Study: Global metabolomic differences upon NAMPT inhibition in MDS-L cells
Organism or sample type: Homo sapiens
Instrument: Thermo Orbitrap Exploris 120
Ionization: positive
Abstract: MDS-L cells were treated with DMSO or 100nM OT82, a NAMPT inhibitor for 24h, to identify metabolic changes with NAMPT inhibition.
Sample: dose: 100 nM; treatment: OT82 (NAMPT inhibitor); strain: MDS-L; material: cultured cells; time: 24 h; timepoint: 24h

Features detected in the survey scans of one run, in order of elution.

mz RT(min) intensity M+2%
395.168 1.97 5.5e4 -
105.520 1.97 5.0e4 -
269.175 1.97 3.7e4 -
207.018 1.98 4.2e5 39
379.070 1.98 3.9e5 -
480.309 1.98 3.5e5 -
129.128 1.98 3.1e5 -
295.151 1.98 2.2e5 -
217.527 1.98 2.0e5 -
216.196 1.98 1.7e5 -
365.194 1.98 1.4e5 -
90.008 1.98 1.4e5 -
352.132 1.98 1.3e5 -
380.164 1.98 1.2e5 -
200.972 1.98 1.2e5 -
325.162 1.98 1.2e5 -
405.239 1.98 1.1e5 -
114.037 1.98 9.9e4 -
437.029 1.98 8.7e4 -
447.057 1.98 8.6e4 -
373.062 1.98 8.0e4 -
478.058 1.98 8.0e4 -
369.189 1.98 7.5e4 -
455.226 1.98 6.7e4 -
353.194 1.98 6.4e4 -
239.164 1.98 6.2e4 -
377.157 1.98 5.9e4 -
363.142 1.98 5.3e4 -
877.119 1.98 5.2e4 -
413.266 1.98 5.1e4 -
421.183 1.98 5.1e4 -
300.011 1.98 4.8e4 -
269.211 1.98 4.6e4 -
74.060 1.98 4.3e4 -
114.965 1.98 3.6e4 -
132.531 1.98 4.4e5 -
222.146 1.98 2.4e5 -
502.293 1.98 2.2e5 -
200.164 1.98 1.9e5 -
323.146 1.98 1.3e5 -
389.251 1.98 1.2e5 -
383.204 1.98 1.1e5 -
494.324 1.98 1.0e5 -
365.157 1.98 9.2e4 -
435.031 1.98 8.4e4 -
318.191 1.98 8.1e4 -
391.284 1.98 7.7e4 -
283.154 1.98 7.2e4 -
215.128 1.98 6.6e4 -
143.107 1.98 6.5e4 -
344.207 1.98 5.9e4 -
415.233 1.98 4.5e4 -
314.196 1.98 3.7e4 -
362.218 1.98 3.4e5 -
703.575 1.98 2.2e5 -
876.719 1.98 1.9e5 -
385.183 1.98 1.8e5 -
351.178 1.98 1.0e5 -
313.090 1.98 9.6e4 -
349.162 1.98 8.6e4 -
391.173 1.98 6.7e4 -
347.147 1.98 6.0e4 -
411.199 1.98 5.9e4 -
161.096 1.98 5.7e4 -
133.033 1.98 5.5e4 -
369.264 1.98 5.4e4 -
143.981 1.98 5.3e4 -
374.217 1.98 5.3e4 -
69.070 1.98 4.6e4 -
241.180 1.98 4.4e4 -
348.238 1.98 3.8e4 -
453.210 1.98 3.7e4 -
171.149 1.99 3.2e5 -
327.180 1.99 1.9e5 -
307.152 1.99 1.6e5 -
383.147 1.99 1.1e5 -
305.136 1.99 1.1e5 -
363.178 1.99 1.0e5 -
87.081 1.99 9.9e4 -
253.144 1.99 9.2e4 -
155.993 1.99 8.4e4 -
706.595 1.99 8.3e4 -
346.222 1.99 7.1e4 -
328.212 1.99 6.5e4 -
318.228 1.99 6.0e4 -
330.191 1.99 5.4e4 -
407.168 1.99 5.1e4 -
123.081 1.99 5.0e4 -
119.014 1.99 3.0e5 -
118.528 1.99 2.9e5 -
387.274 1.99 2.5e5 -
405.285 1.99 2.0e5 -
390.249 1.99 1.9e5 -
90.008 1.99 1.5e5 -
135.081 1.99 1.4e5 -
200.237 1.99 1.1e5 -
277.141 1.99 9.0e4 -
379.173 1.99 8.7e4 -
422.311 1.99 7.8e4 -
481.312 1.99 7.6e4 -
261.110 1.99 6.0e4 -
300.181 1.99 6.0e4 -
439.195 1.99 5.4e4 -
225.149 1.99 5.2e4 -
689.560 1.99 4.6e4 -
157.013 1.99 4.0e4 -
344.280 2.00 1.4e5 -
732.610 2.00 8.9e4 -
304.285 2.00 8.6e4 -
297.167 2.00 7.8e4 -
221.115 2.00 7.5e4 -
256.264 2.00 6.6e4 -
435.199 2.00 5.5e4 -
237.149 2.00 5.5e4 -
449.215 2.00 4.8e4 -
284.186 2.00 3.9e4 -
244.264 2.00 4.0e5 -
762.592 2.00 2.5e5 -
734.570 2.00 1.1e5 -
397.184 2.00 6.7e4 -
443.233 2.00 6.0e4 -
676.547 2.00 5.3e4 -
184.073 2.00 4.1e4 -
130.522 2.01 2.5e5 -
315.178 2.01 1.3e5 -
334.223 2.01 6.6e4 -
319.152 2.01 6.5e4 -
358.223 2.01 6.2e4 -
767.578 2.01 4.0e4 -
545.343 2.01 3.9e4 -
128.071 2.01 3.8e4 -
214.253 2.01 1.7e5 -
705.592 2.01 1.7e5 -
309.167 2.01 9.6e4 -
152.995 2.01 9.1e4 -
453.189 2.01 5.9e4 -
437.178 2.01 5.9e4 -
255.159 2.01 5.8e4 -
745.558 2.01 4.7e4 -
245.211 2.01 4.2e4 -
272.295 2.02 2.8e5 -
199.130 2.02 1.5e5 -
286.201 2.02 1.5e5 -
718.575 2.02 1.1e5 -
704.579 2.02 1.0e5 -
813.685 2.02 8.3e4 -
323.183 2.02 6.0e4 -
421.220 2.02 5.9e4 -
241.144 2.02 5.9e4 -
716.560 2.02 5.3e4 -
375.178 2.02 3.7e4 -
758.570 2.02 4.3e5 -
257.057 2.02 1.7e5 -
302.115 2.02 1.7e5 -
276.269 2.02 1.3e5 -
213.110 2.02 1.2e5 -
258.170 2.02 1.2e5 -
321.167 2.02 1.1e5 -
320.066 2.02 6.4e4 -
346.259 2.02 4.7e4 -
414.321 2.02 4.4e4 -
433.219 2.02 4.3e4 -
172.006 2.02 4.2e4 -
389.193 2.02 4.1e4 -
99.014 2.02 2.7e5 -
766.574 2.02 1.0e5 -
227.201 2.02 7.0e4 -
399.199 2.02 6.2e4 -
197.154 2.02 6.1e4 -
449.294 2.02 5.9e4 -
281.136 2.02 5.6e4 -
311.222 2.02 4.1e4 -
370.295 2.03 2.1e5 -
151.112 2.03 2.0e5 -
746.606 2.03 9.5e4 -
376.233 2.03 7.9e4 -
369.225 2.03 7.8e4 -
404.264 2.03 7.7e4 -
393.188 2.03 7.2e4 -
379.209 2.03 6.7e4 -
243.159 2.03 6.2e4 -
316.212 2.03 6.1e4 -
442.338 2.03 5.6e4 -
337.199 2.03 5.3e4 -
374.254 2.03 5.3e4 -
360.238 2.03 5.0e4 -
376.357 2.03 5.0e4 -
463.230 2.03 4.3e4 -
407.346 2.03 4.1e4 -
186.131 2.03 3.1e5 -
381.188 2.03 3.1e5 -
438.298 2.03 1.8e5 -
746.571 2.03 1.5e5 -
169.122 2.03 1.4e5 -
258.206 2.03 1.4e5 -
811.669 2.03 8.3e4 -
191.104 2.03 7.5e4 -
344.243 2.03 6.6e4 -
133.101 2.03 6.5e4 -
372.238 2.03 4.5e4 -
794.569 2.03 4.0e4 -
253.180 2.03 3.8e4 -
99.081 2.04 4.2e5 -
451.194 2.04 4.1e5 -
236.162 2.04 3.1e5 -
227.164 2.04 2.7e5 -
214.180 2.04 2.5e5 -
446.239 2.04 1.6e5 -
209.154 2.04 1.5e5 -
474.270 2.04 1.3e5 -
731.607 2.04 1.2e5 -
407.204 2.04 6.4e4 -
469.205 2.04 5.5e4 -
333.167 2.04 5.1e4 -
415.194 2.04 4.5e4 -
447.293 2.04 4.5e4 -
286.274 2.04 4.0e4 -
774.544 2.04 3.5e4 -
425.251 2.04 3.3e4 -
258.279 2.04 3.8e5 -
112.528 2.04 1.3e5 -
318.300 2.04 1.0e5 -
785.589 2.04 7.7e4 -
339.178 2.04 7.2e4 -
419.204 2.04 5.5e4 -
269.175 2.04 4.9e4 -
271.227 2.04 4.5e4 -
342.228 2.04 4.2e4 -
341.262 2.04 3.9e4 -
102.092 2.04 3.7e4 -
263.125 2.05 3.4e5 -
213.600 2.05 1.6e5 -
235.130 2.05 1.2e5 -
375.212 2.05 1.2e5 -
195.138 2.05 8.7e4 -
246.152 2.05 6.5e4 -
335.183 2.05 6.5e4 -
377.193 2.05 6.5e4 -
240.232 2.05 5.7e4 -
277.216 2.05 5.4e4 -
234.114 2.05 5.2e4 -
763.594 2.05 5.1e4 -
125.096 2.05 5.1e4 -
465.246 2.05 4.6e4 -
214.601 2.05 4.5e4 -
374.290 2.05 4.1e4 -
393.225 2.05 4.0e4 -
411.235 2.05 4.0e4 -
342.278 2.05 3.9e4 -
259.154 2.05 3.3e4 -
228.269 2.05 3.4e5 -
313.237 2.05 2.9e5 -
327.141 2.05 1.8e5 -
322.186 2.05 1.5e5 -
350.217 2.05 1.2e5 -
706.539 2.05 8.6e4 -
277.128 2.05 8.4e4 -
335.219 2.05 6.7e4 -
731.542 2.05 6.6e4 -
439.231 2.05 6.5e4 -
316.285 2.05 5.3e4 -
480.345 2.05 4.5e4 -
376.306 2.05 3.7e4 -
727.573 2.05 3.3e4 -
759.573 2.06 1.9e5 -
405.285 2.06 1.5e5 -
351.214 2.06 1.2e5 -
397.325 2.06 8.1e4 -
341.157 2.06 7.4e4 -
744.590 2.06 7.4e4 -
405.188 2.06 5.6e4 -
391.209 2.06 5.0e4 -
347.183 2.06 4.5e4 -
249.146 2.06 4.4e4 -
133.033 2.06 3.8e4 -
225.149 2.06 2.8e4 -
395.204 2.06 3.9e5 -
300.290 2.06 2.4e5 -
724.528 2.06 2.3e5 -
810.602 2.06 1.5e5 -
675.544 2.06 1.2e5 -
293.172 2.06 1.0e5 -
282.279 2.06 6.8e4 -
735.574 2.06 5.9e4 -
355.211 2.06 4.8e4 -
316.248 2.06 4.5e4 -
284.910 2.06 3.4e4 -
333.204 2.06 3.1e4 -
374.882 2.06 3.0e4 -
113.071 2.07 4.2e5 -
270.316 2.07 3.6e5 -
780.553 2.07 1.9e5 -
348.326 2.07 1.3e5 -
418.280 2.07 7.7e4 -
247.178 2.07 7.2e4 -
199.169 2.07 5.7e4 -
747.610 2.07 5.3e4 -
314.233 2.07 4.3e4 -
398.341 2.07 4.2e4 -
738.543 2.07 3.8e4 -
851.558 2.07 3.3e4 -
211.133 2.07 1.3e5 -
416.337 2.07 8.5e4 -
347.219 2.07 5.8e4 -
149.023 2.07 5.1e4 -
225.196 2.07 5.0e4 -
123.081 2.07 3.5e4 -
757.558 2.07 3.2e4 -
374.326 2.07 1.4e5 -
312.290 2.07 1.1e5 -
183.988 2.07 6.6e4 -
406.748 2.07 5.7e4 -
346.310 2.07 4.6e4 -
383.259 2.07 4.3e4 -
363.214 2.07 4.1e4 -
316.321 2.08 3.2e5 -
784.587 2.08 1.4e5 -
136.022 2.08 1.2e5 -
353.299 2.08 1.0e5 -
465.210 2.08 9.7e4 -
265.177 2.08 6.8e4 -
210.185 2.08 6.4e4 -
360.363 2.08 5.1e4 -
90.008 2.08 1.4e5 -
794.606 2.08 6.6e4 -
212.237 2.09 3.9e5 -
272.295 2.09 2.4e5 -
730.539 2.09 1.7e5 -
69.070 2.09 1.5e5 -
768.590 2.09 1.3e5 -
265.141 2.09 1.3e5 -
385.183 2.09 1.2e5 -
718.539 2.09 9.8e4 -
794.568 2.09 9.5e4 -
357.302 2.09 9.0e4 -
701.560 2.09 8.7e4 -
108.023 2.09 8.3e4 -
269.211 2.09 8.3e4 -
306.895 2.09 7.1e4 -
371.358 2.09 6.7e4 -
441.189 2.09 6.5e4 -
749.531 2.09 6.2e4 -
477.210 2.09 4.4e4 -
277.201 2.09 4.1e4 -
266.152 2.09 1.5e5 -
218.920 2.09 1.4e5 -
766.539 2.09 1.4e5 -
193.159 2.09 1.3e5 -
643.569 2.09 1.2e5 -
134.097 2.09 1.2e5 -
175.148 2.09 1.2e5 -
100.112 2.09 1.2e5 -
223.169 2.09 1.1e5 -
725.532 2.09 1.1e5 -
211.169 2.09 1.0e5 -
498.902 2.09 9.9e4 -
747.574 2.09 9.5e4 -
353.800 2.09 9.3e4 -
696.497 2.09 8.2e4 -
389.727 2.09 8.1e4 -
131.035 2.09 7.8e4 -
130.905 2.09 7.6e4 -
381.243 2.09 7.4e4 -
488.872 2.09 7.2e4 -
464.313 2.09 6.8e4 -
149.988 2.09 6.3e4 -
751.547 2.09 6.2e4 -
812.673 2.09 5.7e4 -
477.246 2.09 5.5e4 -
840.527 2.09 5.3e4 -
719.578 2.09 4.9e4 -
720.591 2.09 4.3e4 -
143.143 2.09 4.0e4 -
119.029 2.09 3.6e4 -
88.112 2.09 3.6e4 -
787.605 2.10 4.6e5 -
733.558 2.10 3.0e5 -
191.164 2.10 2.4e5 -
768.554 2.10 2.2e5 -
88.076 2.10 2.1e5 -
704.523 2.10 1.4e5 -
80.948 2.10 1.4e5 -
242.284 2.10 1.3e5 -
744.555 2.10 1.3e5 -
811.605 2.10 1.0e5 -
752.560 2.10 9.5e4 -
109.524 2.10 9.0e4 -
756.554 2.10 8.8e4 -
755.540 2.10 8.4e4 -
87.004 2.10 8.3e4 -
792.591 2.10 6.8e4 -
134.095 2.10 6.8e4 -
430.840 2.10 6.8e4 -
746.511 2.10 6.2e4 -
362.853 2.10 5.4e4 -
427.221 2.10 5.1e4 -
740.557 2.10 4.7e4 -
479.225 2.10 4.6e5 -
99.014 2.10 3.3e5 -
407.756 2.10 2.8e5 -
